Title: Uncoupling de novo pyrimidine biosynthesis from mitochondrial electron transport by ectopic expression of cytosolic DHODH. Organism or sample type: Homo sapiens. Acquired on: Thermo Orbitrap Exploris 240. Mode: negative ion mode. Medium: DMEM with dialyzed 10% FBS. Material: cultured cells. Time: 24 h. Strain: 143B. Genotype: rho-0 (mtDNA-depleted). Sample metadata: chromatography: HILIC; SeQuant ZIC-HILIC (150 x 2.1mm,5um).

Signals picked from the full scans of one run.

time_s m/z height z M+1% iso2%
224 68.996 1.4e5 - - -
226 71.014 3.5e5 - - -
226 61.006 2.1e5 - - -
226 237.134 1.6e5 - - -
227 255.237 2.2e5 - - -
227 61.011 1.5e5 - - -
227 299.026 1.3e5 - - -
228 60.009 2.5e5 - - -
228 364.037 2.1e5 - - -
230 213.013 7.1e5 - - -
231 131.071 2.2e5 - - -
232 143.071 2.5e5 - - -
233 190.010 2.4e5 - - -
235 247.994 1.7e5 - - -
235 238.128 1.2e5 - - -
237 641.172 2.0e5 - - -
237 102.056 1.5e5 - - -
237 74.025 1.2e5 - - -
238 581.109 2.6e5 - - -
238 165.041 2.3e5 - - -
238 129.092 1.5e5 - - -
238 431.087 1.9e5 - - -
238 100.986 1.9e5 - - -
238 269.248 1.7e5 - - -
240 257.078 7.7e5 - - -
241 340.126 1.8e5 - - -
242 226.862 4.8e5 - - -
242 87.045 2.6e5 - - -
243 430.084 7.5e5 - - -
243 301.042 3.4e5 - - -
243 205.160 1.5e5 - - -
244 490.147 5.6e5 - - -
245 368.107 5.5e5 - - -
245 227.961 4.8e5 - - -
245 150.017 4.2e5 - - -
245 61.001 2.9e5 - - -
246 339.122 9.1e5 - - -
246 176.056 3.0e5 - - -
246 519.132 2.2e5 - - -
247 295.034 2.8e5 - - -
247 238.128 2.2e5 - - -
247 162.982 2.0e5 - - -
249 60.986 5.5e5 - - -
249 171.066 2.3e5 - - -
249 155.010 1.5e5 - - -
249 98.967 1.2e5 - - -
251 61.000 6.5e5 - - -
251 199.000 2.1e5 - - -
251 167.058 1.5e5 - - -
252 281.161 1.2e5 - - -
254 208.029 2.0e5 - - -
254 285.271 1.3e5 - - -
255 820.570 1.9e5 - - -
255 143.071 1.8e5 - - -
255 76.970 1.4e5 - - -
255 273.076 9.8e4 - - -
256 131.071 1.6e5 - - -
257 166.994 1.8e5 - - -
257 129.019 1.7e5 - - -
257 255.982 1.2e5 - - -
258 317.079 2.6e5 - - -
259 116.929 5.5e5 - - -
259 190.010 4.3e5 - - -
259 165.041 1.6e5 - - -
259 339.199 1.5e5 - - -
260 237.134 1.7e5 - - -
260 430.993 1.7e5 - - -
261 299.026 1.3e5 - - -
261 60.982 1.3e5 - - -
263 187.072 4.4e5 - - -
263 61.005 2.3e5 - - -
263 89.043 1.8e5 - - -
264 115.004 8.5e5 - - -
265 325.184 2.6e5 - - -
266 226.864 4.0e5 - - -
266 311.169 2.2e5 - - -
266 60.009 2.0e5 - - -
266 205.160 1.8e5 - - -
266 143.071 1.7e5 - - -
267 74.025 1.5e5 - - -
269 124.991 2.8e5 - - -
269 199.134 2.0e5 - - -
269 167.058 2.0e5 - - -
269 185.155 1.8e5 - - -
269 221.155 1.4e5 - - -
269 76.970 1.1e5 - - -
270 206.047 2.6e5 - - -
270 169.098 1.9e5 - - -
274 86.025 1.5e5 - - -
275 190.010 1.2e5 - - -
276 165.041 2.3e5 - - -
277 255.237 2.2e5 - - -
278 293.176 2.7e5 - - -
278 281.160 1.4e5 - - -
279 146.966 2.7e5 - - -
280 170.997 2.2e5 - - -
280 102.056 2.2e5 - - -
280 237.134 1.6e5 - - -
282 167.035 2.0e5 - - -
282 100.986 1.7e5 - - -
